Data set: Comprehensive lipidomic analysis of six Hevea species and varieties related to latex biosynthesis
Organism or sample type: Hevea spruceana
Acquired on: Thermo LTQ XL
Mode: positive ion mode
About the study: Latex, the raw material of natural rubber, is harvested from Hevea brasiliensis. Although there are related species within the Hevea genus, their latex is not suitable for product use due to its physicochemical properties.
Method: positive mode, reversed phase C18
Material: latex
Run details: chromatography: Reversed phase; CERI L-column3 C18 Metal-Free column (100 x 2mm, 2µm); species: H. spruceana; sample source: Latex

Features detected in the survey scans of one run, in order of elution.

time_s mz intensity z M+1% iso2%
902 341.1 7.6e3 - - -
907 299.1 7.0e3 - - -
907 231.2 4.0e3 - - -
907 315.2 3.1e3 - - -
910 219.2 3.9e3 - - -
912 737.2 4.6e3 - - -
912 205.1 3.1e3 - - -
916 837.6 4.6e3 - - -
916 203.1 3.0e3 - - -
920 219.2 8.5e3 - - -
920 801.5 7.8e3 - - -
925 1146.6 2.6e3 - - -
930 341.1 5.1e3 - - -
932 808.2 2.4e3 - - -
932 851.6 8.0e3 - - -
932 871.5 6.7e3 - - -
932 487.3 2.2e3 - - -
933 341.1 7.1e3 - - -
933 916.5 4.1e3 - - -
935 888.5 7.5e3 1 48 -
935 647.4 4.1e3 - - -
935 710.5 3.9e3 - - -
937 299.1 5.4e3 - - -
937 503.1 5.4e3 - - -
937 385.3 4.2e3 - - -
937 872.5 4.0e3 - - -
937 1003.3 2.9e3 - - -
940 698.5 9.4e3 1 57 -
940 670.5 4.9e3 - - -
940 790.4 4.4e3 - - -
947 411.3 3.2e3 - - -
947 1012.5 2.6e3 - - -
951 209.1 3.5e3 - - -
953 640.6 8.7e3 - - -
953 532.4 3.0e3 - - -
953 297.1 2.5e3 - - -
954 249.1 3.5e3 - - -
954 812.7 2.4e3 - - -
955 1129.9 6.3e3 - - -
955 283.3 3.6e3 - - -
955 744.6 3.5e3 - - -
955 203.2 2.0e3 - - -
961 371.1 8.4e3 - - -
961 1004.3 3.3e3 - - -
961 1146.6 2.6e3 - - -
964 209.1 3.5e3 - - -
971 225.1 2.4e3 - - -
971 439.3 3.6e3 - - -
971 919.6 2.1e3 - - -
972 742.5 3.9e3 - - -
972 896.6 3.3e3 - - -
975 886.5 7.6e3 - - -
975 841.5 6.4e3 1 50 -
975 707.4 6.2e3 - - -
975 708.4 5.3e3 - - -
975 858.5 4.4e3 - - -
975 427.2 3.4e3 - - -
975 308.3 2.2e3 - - -
979 751.6 8.0e3 1 45 -
983 737.2 4.1e3 - - -
983 552.5 3.6e3 - - -
987 1182.8 6.1e3 - - -
987 838.6 4.6e3 - - -
987 816.5 4.2e3 - - -
987 639.2 3.0e3 - - -
987 349.2 2.6e3 - - -
987 1146.6 2.3e3 - - -
991 341.1 6.2e3 - - -
993 531.4 4.5e3 - - -
993 209.1 2.2e3 - - -
996 963.6 6.1e3 - - -
996 221.1 4.0e3 - - -
996 231.2 2.6e3 - - -
1000 722.6 7.0e3 - - -
1000 537.4 6.4e3 - - -
1000 857.5 5.0e3 - - -
1004 516.4 5.9e3 - - -
1008 1236.8 6.0e3 1 121 -
1008 719.5 4.2e3 - - -
1016 1258.6 7.4e3 - - -
1016 662.5 6.6e3 - - -
1016 368.4 5.8e3 - - -
1016 519.2 4.6e3 - - -
1016 787.6 3.4e3 - - -
1019 283.3 2.4e3 - - -
1023 726.5 8.2e3 - - -
1023 698.5 6.4e3 - - -
1023 750.5 5.9e3 - - -
1023 669.6 5.8e3 - - -
1023 625.3 5.6e3 - - -
1023 547.4 5.1e3 - - -
1023 297.1 3.3e3 - - -
1027 1226.8 8.7e3 1 54 -
1027 429.1 7.9e3 - - -
1027 445.1 5.6e3 - - -
1027 710.5 4.7e3 - - -
1027 909.6 4.0e3 - - -
1032 371.1 8.6e3 - - -
1032 786.6 6.1e3 - - -
1032 415.1 4.6e3 - - -
1032 203.1 2.2e3 - - -
1036 259.2 2.9e3 - - -
1036 221.1 2.0e3 - - -
1036 245.2 1.3e3 - - -
1040 1234.7 4.3e3 - - -
1040 519.2 3.4e3 - - -
1044 817.5 5.4e3 - - -
1044 934.7 3.2e3 - - -
1048 697.2 9.0e3 - - -
1050 401.1 4.5e3 - - -
1052 960.7 6.2e3 - - -
1052 762.3 4.6e3 - - -
1052 532.4 4.0e3 - - -
1052 219.2 3.5e3 - - -
1065 601.5 8.1e3 1 35 -
1065 744.6 6.8e3 - - -
1065 787.6 6.4e3 - - -
1065 223.1 5.9e3 - - -
1065 575.5 3.4e3 - - -
1065 793.2 2.9e3 - - -
1069 716.5 3.4e3 - - -
1073 721.5 4.9e3 - - -
1073 221.1 4.6e3 - - -
1073 281.1 4.4e3 - - -
1073 203.1 2.4e3 - - -
1077 885.6 5.7e3 - - -
1077 487.3 2.7e3 - - -
1081 401.1 3.9e3 - - -
1085 497.2 5.4e3 - - -
1085 762.3 4.0e3 - - -
1085 1260.6 2.7e3 - - -
1089 607.4 6.5e3 - - -
1092 235.1 9.3e3 - - -
1092 807.2 7.0e3 - - -
1092 779.6 6.9e3 - - -
1092 923.6 2.8e3 - - -
1092 357.1 2.1e3 - - -
1092 833.5 1.7e3 - - -
1096 696.6 7.5e3 - - -
1096 748.6 4.7e3 - - -
1097 642.5 2.6e3 - - -
1099 331.2 3.1e3 - - -
1101 327.2 4.7e3 - - -
1104 819.6 9.6e3 1 47 -
1104 849.5 6.4e3 - - -
1104 738.6 5.6e3 - - -
1104 297.1 2.7e3 - - -
1107 814.6 9.6e3 1 50 -
1107 778.6 9.0e3 - - -
1107 1028.6 8.5e3 1 77 -
1107 341.1 6.1e3 - - -
1107 519.2 4.7e3 - - -
1107 983.5 3.4e3 - - -
1107 756.6 3.0e3 - - -
1118 221.1 5.0e3 - - -
1118 790.4 4.0e3 - - -
1118 577.5 2.6e3 - - -
1122 487.3 3.2e3 - - -
1126 1079.3 2.6e3 - - -
1130 883.3 6.6e3 - - -
1130 586.5 4.2e3 - - -
1132 203.1 2.1e3 - - -
1134 792.2 8.2e3 - - -
1134 341.1 7.0e3 - - -
1134 723.5 6.8e3 - - -
1134 718.5 6.2e3 1 44 -
1147 751.4 9.8e3 - - -
1147 371.1 8.3e3 - - -
1147 569.4 4.1e3 - - -
1147 639.2 3.7e3 - - -
1147 809.6 3.2e3 - - -
1147 821.5 2.9e3 - - -
1151 729.4 6.5e3 1 73 -
1151 711.4 5.1e3 - - -
1151 666.6 2.2e3 - - -
1155 415.1 4.3e3 - - -
1155 714.2 2.2e3 - - -
1157 249.1 7.0e3 - - -
1157 341.1 6.2e3 - - -
1157 487.3 3.4e3 - - -
1159 824.6 3.0e3 - - -
1162 701.5 8.1e3 1 49 -
1162 413.3 1.9e3 - - -
1164 497.2 5.0e3 - - -
1164 595.4 5.0e3 - - -
1164 1015.6 3.1e3 - - -
1164 281.1 3.9e3 - - -
1165 383.3 6.8e3 - - -
1165 299.1 5.7e3 - - -
1165 349.2 3.9e3 - - -
1165 341.3 3.4e3 - - -
1165 767.3 3.3e3 - - -
1165 793.2 2.2e3 - - -
1166 1010.5 8.7e3 - - -
1167 1259.6 5.2e3 - - -
1167 430.1 2.6e3 - - -
1169 401.1 3.6e3 - - -
1169 832.7 2.3e3 - - -
1169 523.5 5.0e3 - - -
1169 861.7 3.4e3 - - -
1170 223.1 5.4e3 - - -
1170 762.3 5.3e3 - - -
1170 219.2 4.7e3 - - -
1170 808.2 4.6e3 - - -
1170 355.3 3.3e3 - - -
1171 659.5 7.0e3 1 54 -
1171 998.7 3.8e3 - - -
1173 884.3 5.2e3 - - -
1173 714.6 4.0e3 - - -
1173 691.5 3.7e3 - - -
1176 537.5 6.1e3 - - -
1183 595.2 8.7e3 - - -
1183 263.1 5.7e3 - - -
1187 597.3 6.4e3 - - -
1203 497.2 5.6e3 - - -
1207 371.1 7.7e3 - - -
1207 281.1 4.2e3 - - -
1207 445.1 3.9e3 - - -
1207 327.3 3.5e3 - - -
1207 487.3 3.2e3 - - -
1211 221.1 3.9e3 - - -
1215 429.1 7.9e3 1 40 -
1215 359.0 5.2e3 - - -
1215 1303.3 2.8e3 - - -
1215 684.2 2.5e3 - - -
1219 1259.6 6.2e3 - - -
1219 393.1 3.3e3 - - -
1223 705.5 5.4e3 - - -
1223 401.1 4.1e3 - - -
1223 213.7 1.6e3 - - -
1227 209.1 3.8e3 - - -
1227 219.2 3.7e3 - - -
1231 359.8 9.4e3 - - -
1231 519.2 4.6e3 - - -
1231 313.3 3.2e3 - - -
1231 596.2 2.9e3 - - -
1235 698.6 8.8e3 - - -
1235 653.5 5.9e3 - - -
1239 337.3 8.5e3 - - -
1239 1142.6 7.0e3 - - -
1243 601.5 7.8e3 - - -
1243 551.5 5.3e3 - - -
1243 203.2 3.5e3 - - -
1247 684.6 8.7e3 - - -
1247 317.2 7.6e3 - - -
1247 559.4 6.1e3 - - -
1247 742.6 6.0e3 - - -
1247 217.2 6.0e3 - - -
1247 714.6 5.2e3 - - -
1247 824.7 4.9e3 - - -
1247 209.1 4.7e3 - - -
1247 719.5 3.5e3 - - -
1247 441.3 2.5e3 - - -
1247 315.3 2.1e3 - - -
1251 712.6 7.6e3 - - -
1256 565.6 8.9e3 - - -
1256 834.6 8.5e3 - - -
1256 1259.6 7.0e3 - - -
1256 794.6 5.3e3 - - -
1256 445.1 3.8e3 - - -
1259 503.1 6.0e3 - - -
1259 223.1 5.2e3 - - -
1259 519.2 4.3e3 - - -
1259 826.7 4.1e3 - - -
1263 676.6 9.0e3 - - -
1263 874.7 8.2e3 - - -
1267 951.6 4.1e3 - - -
1267 498.2 2.5e3 - - -
1271 359.0 5.5e3 - - -
1275 503.1 6.6e3 - - -
1275 219.2 3.8e3 - - -
1278 429.1 7.8e3 - - -
1278 790.4 4.0e3 1 60 -
1282 756.6 9.7e3 1 55 -
1282 761.6 9.3e3 1 53 -
1282 415.0 7.0e3 - - -
1282 551.5 7.0e3 - - -
1282 221.1 4.0e3 - - -
1282 313.3 3.5e3 - - -
1282 724.6 2.7e3 - - -
1282 836.3 2.2e3 - - -
1286 666.6 8.4e3 - - -
1286 829.7 6.2e3 - - -
1286 770.6 5.0e3 - - -
1286 223.1 4.8e3 - - -
1286 425.3 4.0e3 - - -
1286 665.5 2.7e3 - - -
1290 646.6 9.2e3 1 62 -
1290 864.6 9.1e3 - - -
1290 871.7 3.5e3 - - -
1290 617.5 2.8e3 - - -
1290 713.2 2.8e3 - - -
1294 339.3 5.9e3 - - -
1294 487.3 3.1e3 - - -
1294 205.1 3.1e3 - - -
1298 690.6 7.1e3 - - -
1298 896.7 5.8e3 - - -
1298 1296.4 4.4e3 - - -
1298 249.1 3.4e3 - - -
1298 309.3 3.3e3 - - -
1302 537.4 4.7e3 - - -
1302 793.2 4.2e3 - - -
1307 277.2 8.5e3 - - -
1307 659.5 7.1e3 - - -
1307 703.5 5.0e3 - - -
1307 746.4 3.6e3 - - -
1311 737.2 3.7e3 - - -
1311 767.3 3.4e3 - - -
1319 217.2 8.0e3 - - -
1319 667.5 7.9e3 - - -
1319 519.2 5.9e3 - - -
1319 497.2 5.6e3 - - -
1323 900.7 4.3e3 - - -
1327 862.7 9.6e3 - - -
1327 751.6 8.2e3 - - -
1327 698.2 6.1e3 - - -
1327 345.2 5.4e3 - - -
1327 593.6 5.3e3 - - -
1327 209.1 4.6e3 - - -
1327 841.7 2.6e3 - - -
1327 203.1 2.4e3 - - -
1331 664.6 8.7e3 1 47 -
1331 910.7 6.8e3 - - -
1331 721.6 6.6e3 - - -
1331 349.2 4.7e3 - - -
1331 415.1 4.4e3 - - -
1331 833.2 4.2e3 1 77 -
1331 917.7 3.9e3 - - -
1331 905.2 3.7e3 - - -
1331 413.3 2.4e3 - - -
1335 401.1 4.5e3 - - -
1335 331.2 4.5e3 - - -
1335 219.2 4.5e3 - - -
1335 639.2 3.8e3 - - -
1335 397.4 3.8e3 - - -
1335 1371.4 3.6e3 - - -
1339 1369.4 5.6e3 - - -
1339 223.1 5.1e3 - - -
1343 1259.6 5.9e3 - - -
1343 918.7 5.7e3 - - -
1343 445.1 3.9e3 - - -
1343 809.2 3.7e3 - - -
1347 327.3 3.4e3 - - -
1351 813.2 6.1e3 - - -
1351 692.7 5.0e3 - - -
1351 687.2 4.1e3 - - -
1351 225.0 3.1e3 - - -
1355 497.2 6.9e3 - - -
1355 1220.9 6.7e3 - - -
1355 1011.5 6.0e3 - - -
1355 836.7 5.5e3 - - -
1355 579.5 4.5e3 - - -
1355 790.3 4.2e3 - - -
1355 836.3 3.1e3 - - -
1360 973.8 8.4e3 - - -
1360 1225.8 5.6e3 - - -
1360 1005.3 4.8e3 - - -
1368 209.1 4.5e3 - - -
1372 219.2 5.0e3 - - -
1372 814.2 3.4e3 - - -
1376 882.8 9.0e3 - - -
1376 870.7 6.8e3 1 79 -
1376 808.2 6.8e3 - - -
1376 281.1 4.7e3 - - -
1376 791.5 2.9e3 - - -
1380 371.1 7.5e3 - - -
1380 762.3 6.6e3 1 47 -
1380 532.4 4.5e3 - - -
1380 975.3 4.1e3 - - -
1384 341.1 8.5e3 - - -
1384 299.1 6.0e3 - - -
1388 674.6 9.5e3 1 67 -
1388 1004.3 8.9e3 - - -
1388 695.5 8.1e3 - - -
1388 217.2 7.5e3 - - -
1388 597.3 3.1e3 - - -
1392 1258.6 8.4e3 - - -
1392 789.2 6.1e3 - - -
1392 927.2 4.0e3 - - -
1400 401.2 8.3e3 - - -
1410 331.1 9.7e3 - - -
1425 982.3 7.2e3 - - -
1425 281.1 5.7e3 - - -
1425 297.1 3.7e3 - - -
1429 595.2 7.7e3 - - -
1433 299.1 6.1e3 - - -
1437 698.2 5.5e3 - - -
1441 790.4 5.8e3 - - -
1445 813.2 6.1e3 - - -
1449 975.3 4.5e3 - - -
1454 519.2 6.1e3 - - -
1454 415.1 4.6e3 - - -
1454 1019.8 3.6e3 - - -
1458 1055.8 8.6e3 1 70 -
1458 716.2 7.8e3 - - -
1458 395.4 7.2e3 - - -
1458 1077.8 6.2e3 - - -
1458 793.2 5.4e3 - - -
1458 847.8 4.6e3 - - -
1462 905.2 3.7e3 - - -
